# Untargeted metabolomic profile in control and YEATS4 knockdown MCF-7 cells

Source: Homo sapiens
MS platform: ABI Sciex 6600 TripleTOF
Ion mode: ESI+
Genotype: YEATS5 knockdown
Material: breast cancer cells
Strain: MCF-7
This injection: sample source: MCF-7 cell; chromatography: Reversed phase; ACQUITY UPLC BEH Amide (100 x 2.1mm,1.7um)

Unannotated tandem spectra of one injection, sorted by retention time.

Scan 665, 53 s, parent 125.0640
<42.035, 7>
<51.027, 5>
<53.043, 5>
<54.044, 15>
<55.047, 5>
<78.036, 24>
<79.042, 12>
<80.050, 100>
<81.057, 23>
<82.058, 50>
<96.077, 7>
<97.056, 5>
<108.039, 7>
<125.066, 22>

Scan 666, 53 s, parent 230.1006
<44.047, 100>
<54.042, 50>
<79.037, 50>
<80.051, 100>
<82.045, 50>
<92.054, 50>
<95.066, 50>
<106.028, 50>
<108.048, 100>
<119.073, 50>
<123.067, 50>
<139.036, 100>
<169.079, 100>
<185.069, 100>

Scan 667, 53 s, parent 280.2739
<43.019, 4>
<43.965, 4>
<57.072, 14>
<81.068, 7>
<95.089, 7>
<101.062, 7>
<102.044, 7>
<105.072, 7>
<121.032, 7>
<123.061, 7>
<149.028, 100>
<150.033, 92>
<201.050, 14>
<202.060, 23>

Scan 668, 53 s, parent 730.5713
<184.080, 100>
<730.569, 93>

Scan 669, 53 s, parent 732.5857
<184.080, 100>
<730.569, 12>
<732.584, 98>

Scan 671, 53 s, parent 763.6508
<184.081, 30>
<185.084, 3>
<622.520, 7>
<756.593, 100>

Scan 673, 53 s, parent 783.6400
<86.098, 2>
<184.081, 100>
<185.082, 15>
<781.198, 3>

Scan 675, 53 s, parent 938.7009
<174.954, 4>
<175.951, 4>
<184.080, 41>
<186.072, 4>
<193.983, 4>
<195.012, 4>
<204.076, 4>
<205.881, 4>
<257.094, 7>
<375.852, 7>
<417.180, 7>
<755.480, 7>
<888.682, 23>
<938.711, 100>

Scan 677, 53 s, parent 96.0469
<40.061, 29>
<41.046, 33>
<42.037, 29>
<43.928, 29>
<45.993, 29>
<49.012, 29>
<51.026, 29>
<52.942, 29>
<54.037, 29>
<68.056, 33>
<71.987, 33>
<78.036, 100>
<79.081, 33>
<96.047, 67>

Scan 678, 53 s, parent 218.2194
<41.042, 5>
<43.055, 10>
<44.051, 16>
<45.036, 10>
<57.075, 16>
<70.069, 21>
<71.087, 26>
<88.078, 100>
<102.092, 16>
<106.089, 21>
<144.084, 16>
<145.077, 10>
<200.210, 16>
<218.220, 50>

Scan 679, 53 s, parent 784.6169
<86.095, 1>
<184.080, 59>
<185.084, 2>
<784.615, 100>

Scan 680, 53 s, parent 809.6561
<86.099, 2>
<104.111, 2>
<125.003, 3>
<184.080, 100>
<185.078, 14>
<262.055, 2>
<784.627, 45>

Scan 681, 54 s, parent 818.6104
<184.078, 30>
<321.753, 3>
<677.592, 5>
<807.126, 3>
<809.615, 100>

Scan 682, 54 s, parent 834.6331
<184.083, 45>
<185.080, 3>
<186.085, 1>
<818.614, 2>
<834.638, 100>

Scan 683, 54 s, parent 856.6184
<159.902, 1>
<161.161, 1>
<184.080, 48>
<185.082, 4>
<186.078, 2>
<233.776, 1>
<424.175, 2>
<624.714, 2>
<752.559, 2>
<797.548, 2>
<834.643, 53>
<839.636, 2>
<853.945, 2>
<856.613, 100>

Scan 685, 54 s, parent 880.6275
<98.954, 7>
<175.884, 4>
<184.078, 30>
<185.074, 7>
<186.091, 4>
<186.843, 4>
<189.244, 4>
<191.959, 4>
<200.152, 4>
<279.095, 7>
<676.096, 7>
<756.578, 7>
<862.670, 100>
<863.628, 15>

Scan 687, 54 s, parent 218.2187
<42.034, 15>
<43.055, 40>
<44.051, 12>
<57.071, 40>
<70.067, 96>
<71.086, 30>
<88.078, 98>
<102.095, 32>
<106.088, 100>
<144.085, 26>
<145.084, 25>
<147.059, 15>
<200.208, 47>
<218.218, 85>

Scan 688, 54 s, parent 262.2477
<41.041, 3>
<44.051, 5>
<45.036, 3>
<56.052, 3>
<57.070, 5>
<70.068, 20>
<71.086, 5>
<88.077, 64>
<102.095, 30>
<144.087, 4>
<200.208, 100>
<234.079, 4>
<244.237, 10>
<262.251, 23>

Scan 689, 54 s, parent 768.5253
<43.005, 3>
<86.098, 4>
<138.870, 3>
<162.957, 4>
<184.080, 100>
<200.214, 3>
<262.247, 3>
<339.304, 6>
<341.306, 4>
<585.512, 4>
<625.550, 4>
<626.552, 4>
<627.552, 91>
<709.445, 16>

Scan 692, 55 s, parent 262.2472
<41.040, 3>
<43.055, 3>
<57.075, 5>
<70.068, 23>
<71.086, 6>
<88.077, 41>
<102.092, 25>
<105.073, 5>
<132.103, 3>
<150.116, 3>
<200.208, 100>
<234.086, 4>
<244.237, 6>
<262.249, 35>

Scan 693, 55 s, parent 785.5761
<86.098, 2>
<123.058, 10>
<184.080, 100>
<185.082, 18>
<607.416, 4>
<663.483, 17>
<726.518, 3>

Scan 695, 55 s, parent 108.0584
<54.035, 17>
<81.047, 100>
<93.058, 2>

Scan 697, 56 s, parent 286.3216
<43.055, 5>
<44.051, 5>
<55.056, 4>
<57.071, 8>
<62.061, 6>
<70.066, 5>
<71.084, 6>
<88.078, 6>
<106.091, 6>
<212.243, 23>
<230.255, 100>
<256.270, 12>
<274.284, 89>
<286.321, 57>

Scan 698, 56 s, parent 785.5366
<123.055, 9>
<184.078, 100>
<185.082, 14>
<607.416, 2>
<663.469, 11>

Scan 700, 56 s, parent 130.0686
<41.037, 4>
<42.028, 1>
<43.019, 3>
<49.036, 1>
<51.024, 3>
<53.042, 3>
<57.071, 7>
<71.051, 3>
<77.040, 56>
<102.049, 6>
<103.057, 50>
<105.049, 3>
<128.058, 6>
<130.068, 100>

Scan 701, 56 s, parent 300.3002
<55.056, 17>
<56.050, 21>
<67.055, 19>
<69.070, 22>
<79.057, 10>
<81.069, 19>
<82.067, 12>
<83.089, 13>
<93.073, 11>
<95.089, 23>
<97.103, 9>
<252.277, 46>
<264.274, 34>
<282.288, 100>

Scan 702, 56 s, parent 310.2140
<43.021, 40>
<55.054, 40>
<57.071, 100>
<70.039, 40>
<83.086, 40>
<84.083, 40>
<91.057, 40>
<100.042, 60>
<101.065, 80>
<130.072, 60>
<180.071, 80>
<236.133, 60>
<254.153, 60>
<282.293, 60>

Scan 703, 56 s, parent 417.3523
<109.104, 34>
<136.159, 17>
<137.086, 17>
<138.068, 17>
<142.979, 17>
<145.108, 34>
<149.016, 17>
<158.172, 17>
<159.121, 34>
<161.138, 34>
<163.151, 17>
<381.334, 100>
<399.182, 34>
<399.328, 68>

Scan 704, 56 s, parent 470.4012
<57.975, 8>
<107.087, 8>
<109.107, 8>
<125.101, 4>
<163.157, 8>
<209.875, 8>
<253.197, 12>
<255.201, 8>
<318.148, 8>
<363.316, 12>
<381.329, 100>
<389.030, 8>
<399.345, 60>
<417.355, 33>

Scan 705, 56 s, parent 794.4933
<125.010, 5>
<170.899, 3>
<173.864, 3>
<181.166, 5>
<184.080, 100>
<346.000, 5>
<381.343, 5>
<399.345, 5>
<414.832, 5>
<612.097, 5>
<652.567, 5>
<653.569, 42>
<735.501, 8>
<776.523, 5>

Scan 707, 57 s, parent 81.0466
<40.019, 100>
<40.961, 3>
<42.037, 3>
<42.923, 3>
<46.976, 3>
<47.959, 3>
<48.993, 3>
<50.011, 3>
<50.950, 3>
<53.021, 3>
<54.035, 17>
<65.997, 7>
<74.044, 3>
<81.050, 7>

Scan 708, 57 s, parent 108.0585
<54.035, 16>
<68.038, 4>
<81.047, 100>

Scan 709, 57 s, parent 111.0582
<41.042, 3>
<42.034, 6>
<54.036, 6>
<55.047, 6>
<56.053, 9>
<61.889, 3>
<62.927, 6>
<67.059, 3>
<69.047, 3>
<70.066, 6>
<81.045, 60>
<82.056, 100>
<83.062, 31>
<111.055, 6>

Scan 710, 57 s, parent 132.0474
<41.040, 50>
<43.055, 25>
<44.050, 100>
<45.018, 25>
<51.021, 25>
<51.948, 25>
<53.952, 25>
<55.054, 50>
<57.085, 25>
<58.069, 25>
<62.936, 25>
<69.074, 50>
<72.031, 25>
<77.042, 75>

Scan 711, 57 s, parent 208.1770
<41.041, 12>
<48.943, 12>
<56.050, 24>
<57.031, 24>
<59.055, 12>
<59.916, 12>
<69.070, 24>
<73.065, 12>
<91.057, 92>
<103.057, 24>
<120.085, 24>
<190.170, 24>
<193.162, 24>
<208.174, 100>

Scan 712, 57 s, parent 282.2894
<55.057, 100>
<60.049, 50>
<63.030, 50>
<69.073, 100>
<71.089, 50>
<72.046, 50>
<73.030, 50>
<79.060, 50>
<81.076, 50>
<83.071, 50>
<109.108, 100>
<152.036, 100>
<208.181, 100>
<223.988, 100>

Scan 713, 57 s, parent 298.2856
<55.056, 14>
<56.050, 29>
<58.030, 14>
<67.059, 18>
<69.072, 18>
<81.072, 27>
<83.087, 18>
<93.073, 18>
<95.087, 37>
<109.105, 23>
<136.062, 32>
<250.261, 52>
<262.260, 18>
<280.273, 100>

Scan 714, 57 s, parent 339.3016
<41.041, 40>
<43.055, 40>
<55.056, 40>
<69.070, 80>
<71.089, 60>
<79.056, 40>
<81.072, 40>
<83.085, 100>
<85.099, 40>
<93.072, 40>
<95.091, 60>
<97.106, 40>
<107.092, 60>
<121.105, 40>

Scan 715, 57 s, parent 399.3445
<57.070, 50>
<81.074, 50>
<85.103, 100>
<93.071, 50>
<101.062, 50>
<111.050, 50>
<121.105, 50>
<129.055, 50>
<135.115, 25>
<159.121, 50>
<177.206, 50>
<227.190, 50>
<381.338, 50>
<389.765, 50>

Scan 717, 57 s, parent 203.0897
<44.052, 2>
<45.899, 2>
<74.026, 2>
<77.040, 7>
<82.030, 2>
<94.074, 5>
<103.055, 5>
<104.057, 5>
<105.037, 2>
<112.103, 2>
<130.071, 79>
<132.052, 100>
<157.084, 14>
<158.065, 10>

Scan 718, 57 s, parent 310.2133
<43.008, 14>
<57.071, 29>
<73.065, 29>
<87.051, 29>
<101.062, 43>
<107.089, 29>
<130.069, 43>
<132.048, 58>
<158.065, 58>
<168.074, 29>
<236.137, 29>
<254.145, 29>
<292.223, 29>
<310.209, 100>

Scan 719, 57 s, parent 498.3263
<81.908, 4>
<123.060, 18>
<149.096, 4>
<173.111, 4>
<199.045, 4>
<199.172, 4>
<292.204, 4>
<298.017, 4>
<310.217, 4>
<312.928, 4>
<340.681, 4>
<342.918, 4>
<376.280, 100>
<463.355, 9>

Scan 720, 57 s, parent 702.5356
<49.040, 3>
<55.050, 3>
<86.106, 3>
<107.034, 3>
<133.086, 3>
<184.078, 100>
<186.068, 3>
<199.966, 3>
<289.285, 5>
<376.269, 11>
<499.485, 5>
<547.486, 5>
<561.520, 16>
<702.541, 68>

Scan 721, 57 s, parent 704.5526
<184.080, 100>
<704.554, 65>

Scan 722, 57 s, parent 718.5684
<184.080, 100>
<704.550, 18>
<718.570, 60>

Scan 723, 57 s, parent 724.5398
<184.080, 51>
<486.709, 3>
<541.429, 3>
<577.538, 7>
<636.523, 3>
<706.730, 3>
<718.563, 100>

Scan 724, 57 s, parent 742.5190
<56.945, 6>
<61.045, 6>
<99.133, 6>
<140.002, 6>
<142.033, 6>
<166.143, 6>
<184.080, 83>
<200.033, 6>
<200.204, 6>
<237.177, 6>
<299.103, 12>
<601.543, 100>
<683.436, 12>
<724.520, 12>

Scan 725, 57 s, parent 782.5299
<184.080, 100>
<185.084, 2>

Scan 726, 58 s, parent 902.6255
<125.002, 3>
<184.080, 28>
<223.242, 3>
<416.314, 3>
<429.667, 3>
<603.574, 4>
<782.609, 100>
<847.600, 4>
<867.569, 3>

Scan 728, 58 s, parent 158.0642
<41.027, 5>
<46.033, 10>
<57.073, 16>
<77.041, 16>
<98.036, 5>
<102.095, 10>
<103.063, 16>
<115.052, 5>
<130.069, 100>
<131.059, 5>
<136.164, 5>
<139.056, 5>
<142.068, 16>
<156.094, 10>

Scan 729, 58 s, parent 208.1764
<41.043, 5>
<57.036, 11>
<59.049, 11>
<69.069, 11>
<81.073, 11>
<91.056, 91>
<117.074, 16>
<120.088, 21>
<165.121, 11>
<178.130, 11>
<190.164, 16>
<192.144, 16>
<193.152, 16>
<208.174, 100>

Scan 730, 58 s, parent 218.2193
<41.039, 23>
<42.035, 13>
<43.054, 32>
<57.070, 58>
<58.066, 11>
<70.068, 72>
<71.088, 23>
<88.077, 100>
<102.093, 22>
<106.089, 66>
<144.084, 14>
<145.082, 21>
<200.204, 25>
<218.220, 83>

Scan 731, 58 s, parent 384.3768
<59.050, 40>
<70.063, 40>
<73.066, 40>
<88.075, 40>
<110.067, 20>
<115.145, 20>
<117.093, 20>
<117.982, 40>
<122.873, 20>
<218.227, 40>
<282.295, 100>
<286.897, 40>
<343.803, 40>
<352.189, 40>

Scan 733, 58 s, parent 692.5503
<86.099, 3>
<97.942, 3>
<174.125, 3>
<184.078, 100>
<521.658, 3>
<547.488, 10>
<551.524, 4>
<562.989, 3>
<674.464, 3>
<692.556, 61>

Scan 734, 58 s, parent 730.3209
<184.080, 100>

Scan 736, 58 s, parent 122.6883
<53.041, 8>
<78.037, 33>
<80.053, 100>
<96.048, 2>

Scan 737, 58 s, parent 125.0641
<53.039, 5>
<78.036, 36>
<80.051, 100>
<82.059, 3>
<96.069, 3>
<123.060, 19>
<125.062, 3>

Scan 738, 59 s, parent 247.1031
<79.046, 15>
<80.051, 15>
<82.054, 8>
<83.073, 8>
<84.044, 8>
<108.045, 31>
<119.041, 15>
<123.064, 31>
<125.077, 15>
<136.064, 100>
<185.080, 15>
<186.085, 15>
<187.091, 15>
<190.083, 15>

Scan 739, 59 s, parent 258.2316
<51.009, 50>
<67.055, 50>
<69.069, 50>
<78.011, 50>
<79.893, 50>
<81.072, 50>
<84.084, 50>
<86.092, 50>
<90.924, 50>
<91.060, 50>
<108.014, 50>
<112.053, 50>
<117.074, 100>
<136.064, 100>

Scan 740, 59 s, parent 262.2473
<41.040, 3>
<43.056, 3>
<44.051, 3>
<57.071, 8>
<70.068, 15>
<71.087, 5>
<84.084, 3>
<88.078, 27>
<98.099, 3>
<102.095, 20>
<146.120, 5>
<156.178, 7>
<200.208, 100>
<262.249, 30>
